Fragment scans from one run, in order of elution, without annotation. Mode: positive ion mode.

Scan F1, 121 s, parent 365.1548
+++, 30-100%: 365.1562	363.1596 | ++, 5-30%: 347.1496	311.1279	141.0531	149.0308	153.0872 | +, 0-5%: 227.0980	166.0844	169.0497	156.0916	268.0794	147.0590	183.0261	163.0773	232.0458	110.9742	187.0764	246.1375	225.1060	251.0800	305.1209	340.1382	158.1393	164.0704	224.9740	348.1909	100.1100	135.0045	206.0920	363.1122	98.9875	332.1143	157.0845	271.0969	281.1230

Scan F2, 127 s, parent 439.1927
+++, 30-100%: 439.1917 | ++, 5-30%: 395.1595 | +, 0-5%: 251.0956	437.2203	437.1859	153.0375	437.1641	281.0677	313.0871	224.0940	291.0976	373.1410	159.0436	117.0437	422.1870	252.1244	220.1108	246.0421	265.1315	290.1524	263.0987	265.0221	317.0542	139.0361	193.0412	233.0643	159.0779	189.0886	234.0414	256.0737	293.0621	336.0026	379.1991	165.0517	209.0813	253.0774

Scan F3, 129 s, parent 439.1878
+++, 30-100%: 439.1927 | ++, 5-30%: 437.1949	151.0401	243.0849	156.0224	169.0679	271.0291 | +, 0-5%: 281.1438	207.0665	210.0786	317.0940	189.0590	241.1531	139.0771	190.0478	136.0878	313.0803	343.0902	207.0314	210.9938	226.0158	263.0739	184.0714	193.0869	340.1155	346.0905	160.0386	191.1195	215.9671	268.0904	209.0797	253.0286	281.0728	289.1093	183.0576	189.0408

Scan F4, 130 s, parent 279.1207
+++, 30-100%: 279.1173 | ++, 5-30%: 87.0441	121.0638	219.0888	126.0607	255.0918	109.0257	227.0871	245.1137	83.0504	163.0518	190.1195	107.0456	132.0444	200.1340	117.0552	143.0771	201.0895	207.1394 | +, 0-5%: 249.0771	153.0284	216.0604

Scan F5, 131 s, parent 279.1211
+++, 30-100%: 279.1234 | ++, 5-30%: 86.0972	166.1028	211.0573	263.1187	125.0030	204.1231	271.1284	241.0189	144.0257	171.0575	177.0099 | +, 0-5%: 143.0834	225.0441	235.1762	243.1261	89.0456	149.0204	156.0071	240.0011	268.0972	131.0829	160.9882	271.1054	147.0705	173.0904	207.0984	212.9936

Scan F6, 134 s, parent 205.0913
+++, 30-100%: 205.0911 | ++, 5-30%: 183.0775	161.0647 | +, 0-5%: 145.0180	189.0399	126.0439	139.0511	163.0284	150.0329	100.9911	149.0939	175.0439	164.0225	117.0378	138.0457	180.1313	184.0747	152.0676	161.0972	136.9877	182.0695	163.0853	141.1147	151.0776	172.9534	188.0736

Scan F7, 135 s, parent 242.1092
+++, 30-100%: 242.1096 | ++, 5-30%: 220.0970	198.0830 | +, 0-5%: 145.0156	189.0422	176.0694	219.0582	167.0625	189.0763	154.0580	145.0518	233.0696	193.0406	163.0258	201.0485	220.0584	125.1008	126.0461

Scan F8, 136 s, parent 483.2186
+++, 30-100%: 483.2215 | ++, 5-30%: 481.2228 | +, 0-5%: 439.1877	267.1475	268.1630	338.0432	341.1187	211.0853	279.1190	210.1327	249.1420	257.0910	424.2068	181.0349	377.7233	225.1078	335.1230	359.0445	409.2106	255.0872	316.0768	343.1035	425.1620	207.0879	274.0165	340.7307	410.0334	256.0482	300.1001	309.9695	388.8307	137.0838	169.1331	424.6520	260.0533	265.1302

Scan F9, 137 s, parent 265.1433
+++, 30-100%: 265.1424 | ++, 5-30%: 193.0861	175.0736	159.0783	247.1300	249.1095	249.1216	147.0821	155.1095	189.0895	187.1091	229.1238	158.0711	86.0978 | +, 0-5%: 119.0870	205.1241	131.0846	159.1120	252.0921	143.0824	172.9583	133.0674	160.0896	229.0672	105.0688	111.0465	141.0670	149.1020	178.0761	185.1167	110.9742	173.1074	183.1283	201.1077	219.0358	91.0552

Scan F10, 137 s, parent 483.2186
+++, 30-100%: 483.2193 | ++, 5-30%: 481.2224 | +, 0-5%: 480.2249	267.1657	283.1370	181.0533	181.0879	184.0838	451.2408	442.0881	456.1822	161.1256	235.0830	342.1017	163.0789	307.1045	167.0759	420.2451	480.2728	263.1296	343.1677	133.0958	186.0857	285.2153	435.2178	145.0510	175.0674	288.1229	344.0821	200.0549	241.0860	178.1370	287.0905	246.1377	384.1663	411.1491

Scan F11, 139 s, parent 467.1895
+++, 30-100%: 467.1929 | ++, 5-30%: 447.2713

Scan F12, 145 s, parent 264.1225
+++, 30-100%: 264.1234 | ++, 5-30%: 242.1120	207.1009	207.0545	220.0968	211.0899	189.0784 | +, 0-5%: 145.0524	189.0427	174.0733	145.0196	167.0626	233.0650	219.0524	176.0681	219.0796	154.0585	152.0585	198.0851	209.1315	229.1510	201.0426	187.0311	95.0262	139.0533	164.0348	193.0002	119.0015	157.0584	210.1216	245.0654	106.0268	219.0295	227.1272	247.0846	253.0841

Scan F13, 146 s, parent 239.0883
+++, 30-100%: 239.0866 | ++, 5-30%: 222.1582	189.0810	220.1288	163.1006	149.0662	163.9406	155.0487	220.1156	99.0809	81.0488	165.0882	195.1014	151.0802	156.9591	122.0603	109.0633	123.0817	165.0489	196.1345	223.1761 | +, 0-5%: 95.0487	127.0776	137.1064	99.0452	165.0654	221.1262

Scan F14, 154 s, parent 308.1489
+++, 30-100%: 308.1497 | ++, 5-30%: 286.1339	219.0538 | +, 0-5%: 264.1257	263.0800	242.1096	211.0911	189.0795	189.0449	233.0706	237.0666	145.0179	251.0736	175.0276	163.0285	300.1526	207.0533	89.0579	181.0455	245.0718	167.0648	289.0919	233.1025	159.0232	131.0052	255.1254	285.1277	288.1330	109.0573	220.1045	234.0747	277.1176	191.0703	209.1514	291.2036	91.0534

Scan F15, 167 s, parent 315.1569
+++, 30-100%: 315.1554 | +, 0-5%: 233.0703	293.1361	89.0585	145.0151	307.1760	183.0724	251.0826	271.1250	189.0426	177.1112	277.0927	151.0375	133.0909	207.0524	144.0857	265.1630	158.9963	231.0556	240.1105	139.1166	234.0671	281.1448	81.0352	163.0279	271.0999	293.0762	195.0726	213.1085	99.0397	209.1545	219.0996	184.0725	235.0766	127.0036	206.0446

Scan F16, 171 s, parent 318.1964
+++, 30-100%: 89.0601	133.0860 | ++, 5-30%: 177.1116	80.0542	102.0680	167.0340	155.0980	124.0789	146.0933	199.1248	221.1368	178.1155	168.1108	111.0745	243.1501 | +, 0-5%: 195.1245	222.1395	164.1078	87.0450	130.0599	265.1638	131.0703	135.0791	196.0189	206.0667	90.0657	283.1566	134.0891	253.9924	279.1125	296.1896	207.0792	224.1415	91.0731	91.0605	99.0425

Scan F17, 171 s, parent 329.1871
+++, 30-100%: 89.0592	166.0883	133.0849	144.0768	177.1126 | ++, 5-30%: 327.2052	221.1398	137.0600	188.1033	178.1168	102.0686	199.0940	237.0905	134.0896	249.1436	90.0621	189.2034	223.1450	175.0751	169.0817	167.0330	294.2250	309.1897	311.1214	195.1241	296.1339	318.1776	122.0760	135.1050	233.1193	293.1184	170.0592	314.1389	109.0254	131.0645	172.0549

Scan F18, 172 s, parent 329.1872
+++, 30-100%: 237.0922	89.0597	166.0916	133.0856	311.1285 | ++, 5-30%: 211.0725	177.1075	124.0857	144.0744	210.1188	219.0802	102.0697	90.0604	293.1186	312.1295	327.1864	188.1038	195.0825	109.0686	144.0960	310.2026	134.0984	159.0341	312.1588	167.0383	189.0772	249.0964	293.2162	139.1144	181.0631	199.1353	268.2242	209.0917	256.1252	283.1315	175.0450

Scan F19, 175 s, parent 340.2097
+++, 30-100%: 133.0856	89.0603	155.0997 | ++, 5-30%: 102.0673	177.1107	80.0561	124.0800	87.0457	111.0731	168.1087	178.1166	221.1384	199.1257	146.0953	190.1202 | +, 0-5%: 109.0673	175.0934	265.1657	134.0883	115.0743	195.1178	323.1832	125.0829	181.0503	235.1324	297.1141	183.1206	90.0660	169.1220	264.1178	91.0684	338.1913	84.0875	107.0637	165.0923	200.9695

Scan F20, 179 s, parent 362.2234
+++, 30-100%: 133.0861	89.0600	177.1127	155.0986 | ++, 5-30%: 102.0670	80.0539	146.0937	124.0798	221.1390	199.1220	87.0419	134.0881 | +, 0-5%: 362.2259	175.0947	90.0630	111.0719	125.0797	117.0901	268.0972	190.1124	139.0777	168.1066	135.1012	131.0723	309.2018	265.1654	325.7906	178.1154	353.2138	197.1222	257.1238	276.7966	175.0405	198.1012	246.9296	318.2256

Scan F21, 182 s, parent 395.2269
+++, 30-100%: 89.0593	133.0858	177.1101	144.0769	188.1027	166.0896 | ++, 5-30%: 210.1172	221.1406	155.0998	262.1514	393.1942	232.1274	87.0455	80.0554	102.0659	239.1519	175.0990	131.0696 | +, 0-5%: 90.0640	254.1412	151.0344	385.2391	199.1293	134.0892	135.0898	178.1140	351.2060	375.1958	137.0666	188.1416	287.1450	353.2145	391.2087

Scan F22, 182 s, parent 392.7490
+++, 30-100%: 133.0853	89.0593	177.1110	221.1373	102.0662 | ++, 5-30%: 144.0746	166.0903	199.1257	155.0972	188.1084	262.1578	124.0810	146.0935	111.0711	384.2339	178.1146	210.1171	243.1479	168.1043	362.2196	134.0871	217.1073	122.0644	385.2335	309.1875	265.1666	191.0722	371.2211 | +, 0-5%: 391.2203	151.0757	167.0709	175.0919	181.0476	384.7416	232.1263

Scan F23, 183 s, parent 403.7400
+++, 30-100%: 133.0860	89.0588	144.0774	177.1138	395.2294	210.1144	188.1006	254.1435	166.0874	221.1395	232.1307 | ++, 5-30%: 243.1525	401.1221	199.1261	289.0820	155.1009	152.0559	385.2292	199.1004	395.7242	251.0763	300.1691	396.2248	189.1324	195.0969	384.2230	122.0632	151.0632	386.8057	375.1932

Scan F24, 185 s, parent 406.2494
+++, 30-100%: 133.0853	89.0603	177.1117	155.0992 | ++, 5-30%: 124.0819	199.1250	102.0678	146.0944	221.1391	80.0550	111.0729 | +, 0-5%: 406.2463	87.0454	164.1022	134.0895	265.1630	309.1848	90.0656	175.0959	243.1542	131.0690	219.1237	190.1195	404.1656	103.0383	353.2218	216.1044	167.0714	113.0609	207.0697	181.0468	403.7174	369.2260	151.0973	287.1718

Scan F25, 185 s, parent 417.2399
+++, 30-100%: 89.0592	133.0848	166.0897	177.1120	144.0774	188.1026 | ++, 5-30%: 221.1396	155.0979	232.1283	210.1165	265.1613	199.1266	124.0799	80.0544	243.1508	168.1086	406.2444	102.0687	254.1421 | +, 0-5%: 167.0707	200.1312	131.0760	261.1339	276.1531	180.1272	145.0801	122.0627	181.0447	153.0764	178.1160	146.0927	284.1707

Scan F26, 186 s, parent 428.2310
+++, 30-100%: 428.2320 | ++, 5-30%: 425.7285	166.0886	89.0602	417.2352 | +, 0-5%: 144.0765	177.1088	133.0876	232.1322	210.1150	417.7418	426.2219	254.1418	188.1017	232.0724	221.1398	276.1572	418.2448	425.2179	356.1296	217.1103	145.0846	233.0631	189.0493	347.1620	259.1198	146.0898	120.0476	178.1066	207.1021	253.0655

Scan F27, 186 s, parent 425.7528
+++, 30-100%: 89.0588	133.0844	188.1022	177.1123	417.2410	144.0794 | ++, 5-30%: 210.1172	417.7462	254.1398	166.0890	406.7567	232.1289	395.2241	221.1367	423.2524	407.2516	403.2115	373.2196	90.0652	395.2607	149.0598	424.2293	233.0683	211.0688	276.1611	418.2400	209.0811	232.0716	137.0590	240.1105	277.0977

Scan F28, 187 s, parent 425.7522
+++, 30-100%: 166.0901	133.0851	210.1163	89.0618	144.0752	417.2366	177.1144	423.2386	188.1027	232.0726 | ++, 5-30%: 233.0728	423.2068	254.1420	124.0807	418.2419	137.0627	209.0826	265.1533	344.2066	189.0502	151.1192	406.7480	232.1389	424.1821	221.1403	399.1929	199.0896	165.0749	173.0553	407.7621	235.1236	101.0596	399.1193

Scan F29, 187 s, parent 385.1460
+++, 30-100%: 385.1470 | ++, 5-30%: 383.2003	362.1860	369.2273	166.0915	177.1107	239.0245	213.0731	229.0708	86.0639	221.1368	133.0862	181.0499	190.1200	210.1194	249.2132	379.1914	224.1035	173.0814	206.1286	223.1131	99.0564	153.0901	219.0982	338.1058	144.0772	188.1037	367.1715	292.1125	302.0890	383.1633	155.1106	186.0932	195.0963	158.9966	243.1368

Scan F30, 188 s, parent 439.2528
+++, 30-100%: 133.0856	89.0601	166.0902	177.1127	188.1017	144.0768 | ++, 5-30%: 155.1013	221.1375	439.2501	199.1283	232.1304	254.1406	243.1518	210.1190	90.0634	265.1643	437.2488	309.1901	249.1145	102.0687	175.0962	428.2648	235.1393	428.7704 | +, 0-5%: 134.0890	124.0819	243.1230	267.1242	151.0392	327.1978	178.1148	146.0936	188.0524	417.2352	122.0661

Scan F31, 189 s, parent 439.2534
+++, 30-100%: 89.0598	133.0860	177.1122	144.0755	166.0901	188.1027 | ++, 5-30%: 155.0991	210.1160	199.1258	221.1350	243.1511	80.0561	437.2505	124.0829	265.1608	232.1339	428.7555	437.2220	164.1022	175.0961	185.1131	287.1470	428.2600 | +, 0-5%: 276.1468	437.1816	102.0663	287.1732	419.2290

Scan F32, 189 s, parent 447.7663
+++, 30-100%: 89.0602	133.0871	210.1180	177.1105	439.2521	166.0888	188.1031	144.0772 | ++, 5-30%: 439.7501	221.1409	309.1931	436.7828	189.0521	277.0892	254.1400	232.1276	276.1588	122.0620	194.0480	233.0718	439.2064	134.0889	446.2132	409.1731	406.2654	428.2547	155.0928	368.1549	95.0092	251.1611	240.1196	445.3407	375.2512	411.1749

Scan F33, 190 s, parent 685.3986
+++, 30-100%: 685.3987 | +, 0-5%: 683.3787	235.1620	682.3109	181.0486	682.4733	682.4260	251.1195	681.4493	362.0846	177.1140	630.3385	679.6106	526.6251	479.2020	670.3190	363.1870	166.0508	307.0299	87.0442	135.0880	417.2137	683.2407	320.1676	524.2208	682.9840	241.0769	340.1211	483.6819	259.1353	386.1541	571.2324	151.0319	173.1255	206.0629	271.0281

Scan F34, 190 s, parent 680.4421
+++, 30-100%: 680.4442	663.4214 | ++, 5-30%: 133.0860	89.0599	177.1115	367.2077	664.4246	209.0837	678.3206	351.2167	178.1163	87.0416	181.0450	235.1542	210.0638	317.1517	665.4205	175.0894	678.4058 | +, 0-5%: 258.1084	337.2086	365.1630	547.2094	145.0637	148.1033	303.1365	147.0416	391.1143	549.7330	656.0039	287.0587	319.1234	400.2088	489.2144	664.3890	338.1900

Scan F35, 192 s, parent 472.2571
+++, 30-100%: 472.2574 | ++, 5-30%: 469.2486	133.0859	461.2649	89.0609	469.7499	166.0903	210.1151 | +, 0-5%: 188.1023	276.1574	461.7714	144.0787	232.1308	177.1123	254.1436	470.2482	240.1137	103.0776	470.7507	298.1719	462.2737	189.0415	210.0794	207.0528	419.2295	470.2155	233.0774

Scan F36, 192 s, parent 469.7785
+++, 30-100%: 89.0602	133.0849	188.1034	254.1437	177.1124	144.0745	166.0894 | ++, 5-30%: 467.2585	461.2722	276.1499	232.1282	210.1163	469.7813	461.7709	450.2686	221.1395	265.1707	459.2910	468.2615	209.9900	155.1013	139.0352	467.2240	443.3187	194.0716	468.2307	451.2534	102.0675	283.1440	307.1581	193.0319	208.1322	436.8700

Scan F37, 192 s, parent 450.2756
+++, 30-100%: 133.0852	89.0598	177.1113	155.0981	199.1249 | ++, 5-30%: 124.0804	221.1377	102.0684	146.0942	243.1511	168.1074	131.0700	80.0551	450.2701	87.0451	265.1628	111.0716	283.1644 | +, 0-5%: 131.0527	233.9740	447.2256	211.0973	251.0886	142.0935	309.1335	411.1371	90.0585	393.2272	178.1149	325.0307	327.1971	175.0984	430.2117	154.0952	434.1883	88.0410

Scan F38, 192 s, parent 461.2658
+++, 30-100%: 177.1126	89.0597	133.0859	166.0902	188.1029	144.0786	210.1182	232.1286 | ++, 5-30%: 221.1380	265.1665	243.1483	461.2664	165.0826	222.1350	459.1553	459.2654	450.7810	89.0373	155.0984	450.2782	384.1833	195.1302	146.0939	131.0716	459.2249	83.0510	272.1569	375.1988	399.2505	401.1707	189.1061	199.1274

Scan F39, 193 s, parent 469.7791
+++, 30-100%: 89.0598	133.0877	467.2682	166.0894	177.1158	461.2633	210.1192 | ++, 5-30%: 232.1315	461.7690	467.2251	416.7090	262.1236	265.1635	103.0431	277.1001	336.1158	345.1352	375.1935	199.0955	254.1427	358.1200	365.4044	223.1342	251.0729	462.2669	98.9854	155.0948	195.1218	216.1108	326.1098	233.0735	291.1419	298.1646	417.2411	341.6803

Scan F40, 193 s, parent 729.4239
+++, 30-100%: 729.4242 | +, 0-5%: 177.1108	390.1967	352.1783	325.1637	403.1830	726.4670	463.2558	727.4009	367.2161	500.4911	151.0390	476.6905	103.0554	265.1398	348.0620	529.1663	231.0758	445.1532	481.1413	267.0411	315.0923	331.1904	385.2166	389.1781	427.1326	171.0417	298.0655	133.0746	184.0759	264.0184	371.4060	386.0582	613.3151	289.0909	369.0937
